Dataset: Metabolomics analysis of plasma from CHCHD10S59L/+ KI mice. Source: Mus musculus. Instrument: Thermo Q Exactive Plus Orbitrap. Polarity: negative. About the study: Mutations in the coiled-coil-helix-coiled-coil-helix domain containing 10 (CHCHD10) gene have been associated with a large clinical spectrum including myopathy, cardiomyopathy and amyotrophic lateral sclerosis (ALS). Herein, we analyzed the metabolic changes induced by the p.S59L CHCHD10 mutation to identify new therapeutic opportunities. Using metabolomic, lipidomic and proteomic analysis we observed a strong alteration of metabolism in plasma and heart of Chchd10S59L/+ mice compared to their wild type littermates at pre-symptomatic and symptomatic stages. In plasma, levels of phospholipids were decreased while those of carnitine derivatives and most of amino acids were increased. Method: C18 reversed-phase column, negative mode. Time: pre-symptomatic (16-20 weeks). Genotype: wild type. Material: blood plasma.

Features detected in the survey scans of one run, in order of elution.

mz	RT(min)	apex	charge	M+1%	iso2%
157.862	0.66	2.4e5	-	-	-
392.888	0.66	2.2e5	1	34	48
344.889	0.66	2.2e5	-	-	-
263.931	0.66	2.1e5	-	-	-
178.948	0.66	7.7e5	-	-	-
197.902	0.66	7.1e5	-	-	-
215.868	0.66	7.0e5	-	-	-
616.840	0.66	6.7e5	-	-	-
227.894	0.66	5.8e5	-	-	-
148.949	0.66	4.7e5	-	-	-
217.865	0.66	4.3e5	-	-	-
600.864	0.66	4.0e5	-	-	-
632.817	0.66	3.4e5	-	-	-
619.787	0.66	3.1e5	-	-	-
123.901	0.66	3.1e5	-	-	-
382.849	0.66	2.8e5	-	-	-
199.899	0.66	2.4e5	-	-	-
398.826	0.66	1.6e5	-	-	-
187.873	0.66	1.3e5	-	-	-
125.898	0.66	1.3e5	-	-	-
570.846	0.67	8.6e5	-	-	-
340.947	0.67	7.3e5	1	27	30
359.872	0.67	6.6e5	-	-	-
343.894	0.67	5.1e5	-	-	-
473.852	0.67	5.1e5	-	-	-
538.892	0.67	4.8e5	-	-	-
268.869	0.67	4.4e5	-	-	-
603.810	0.67	4.2e5	-	-	-
145.923	0.67	4.0e5	-	-	-
489.829	0.67	3.9e5	-	-	-
131.983	0.67	3.7e5	-	-	-
100.925	0.67	2.5e5	-	-	-
433.873	0.67	2.4e5	-	-	-
518.835	0.67	2.2e5	-	-	-
100.932	0.67	2.0e5	-	-	-
259.079	0.67	1.9e5	-	-	-
275.057	0.67	1.3e5	-	-	-
303.913	0.67	1.3e5	-	-	-
492.899	0.67	8.9e5	1	17	19
408.934	0.67	7.3e5	1	31	-
